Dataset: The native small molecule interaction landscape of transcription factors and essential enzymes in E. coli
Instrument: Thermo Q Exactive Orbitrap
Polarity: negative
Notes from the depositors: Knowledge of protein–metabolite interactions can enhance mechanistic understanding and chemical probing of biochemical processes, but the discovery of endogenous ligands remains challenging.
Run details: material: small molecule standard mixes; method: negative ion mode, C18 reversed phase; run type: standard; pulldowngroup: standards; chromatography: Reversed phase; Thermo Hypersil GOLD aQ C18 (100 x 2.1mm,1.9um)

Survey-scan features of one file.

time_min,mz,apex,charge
3.58,582.789,3.6e4,-
3.58,432.837,3.1e4,-
3.58,680.740,3.0e4,-
3.58,253.144,2.9e4,-
3.58,356.897,2.9e4,-
3.58,418.875,2.6e4,-
3.58,578.811,2.5e4,-
3.60,170.067,8.9e4,-
3.60,482.841,3.7e4,-
3.62,306.077,1.1e5,-
3.62,252.916,1.0e5,-
3.62,434.856,6.4e4,-
3.62,512.798,3.6e4,-
3.62,509.065,3.0e4,-
3.63,212.074,9.4e4,-
3.63,436.854,7.7e4,-
3.63,442.825,5.3e4,-
3.63,339.181,3.5e4,-
3.63,510.819,3.2e4,-
3.63,580.772,3.2e4,-
3.63,301.165,3.2e4,-
3.63,319.933,2.6e4,-
3.63,250.913,2.6e4,-
3.63,484.837,2.5e4,-
3.65,199.133,1.1e5,-
3.65,452.849,8.8e4,-
3.65,522.839,3.7e4,-
3.65,219.967,3.0e4,-
3.65,352.934,2.7e4,-
3.67,352.883,1.1e5,-
3.67,238.895,5.4e4,-
3.67,206.985,5.3e4,-
3.67,207.011,4.0e4,-
3.67,592.140,3.9e4,-
3.67,197.060,3.7e4,-
3.68,422.893,3.1e4,-
3.70,304.157,7.6e4,-
3.70,550.834,6.2e4,-
3.70,306.951,6.1e4,-
3.70,402.883,4.8e4,-
3.70,494.842,4.1e4,-
3.70,494.822,3.3e4,-
3.70,173.117,2.8e4,-
3.71,255.066,6.5e4,-
3.71,556.806,4.3e4,-
3.73,227.071,1.0e5,-
3.73,234.090,9.4e4,-
3.73,564.813,6.5e4,-
3.73,572.782,5.8e4,-
3.73,283.155,4.3e4,-
3.75,502.194,1.1e5,1
3.75,355.046,7.9e4,-
3.75,355.013,7.9e4,-
3.75,387.039,6.0e4,-
3.75,456.976,5.7e4,-
3.75,315.181,5.1e4,-
3.75,196.979,5.0e4,-
3.75,505.327,5.0e4,-
3.75,352.901,4.6e4,-
3.75,416.862,4.1e4,-
3.75,336.943,3.9e4,-
3.75,624.763,3.7e4,-
3.75,442.841,3.6e4,-
3.75,339.919,3.3e4,-
3.76,683.071,1.1e5,-
3.76,309.153,1.1e5,-
3.76,597.103,8.7e4,-
3.76,606.771,8.7e4,-
3.76,390.882,8.6e4,-
3.76,566.812,7.6e4,-
3.76,175.713,7.2e4,-
3.76,264.918,6.8e4,-
3.76,385.041,6.5e4,-
3.76,164.953,6.1e4,-
3.76,447.987,5.7e4,-
3.76,450.887,5.5e4,-
3.76,542.993,5.5e4,-
3.76,470.991,5.4e4,-
3.76,255.160,5.3e4,-
3.76,308.948,4.6e4,-
3.76,238.937,4.4e4,-
3.76,514.998,4.2e4,-
3.76,468.993,4.1e4,-
3.76,239.074,4.0e4,-
3.76,387.202,3.6e4,-
3.76,478.843,3.3e4,-
3.76,540.793,3.0e4,-
3.78,490.177,1.0e5,-
3.78,322.927,9.5e4,-
3.78,464.849,9.3e4,-
3.78,217.144,9.3e4,-
3.78,558.971,7.7e4,-
3.78,364.847,6.7e4,-
3.78,266.932,6.1e4,-
3.78,369.028,5.3e4,-
3.78,440.864,4.9e4,-
3.78,304.952,4.8e4,-
3.78,156.051,3.8e4,-
3.78,413.218,3.7e4,-
3.78,250.928,3.5e4,-
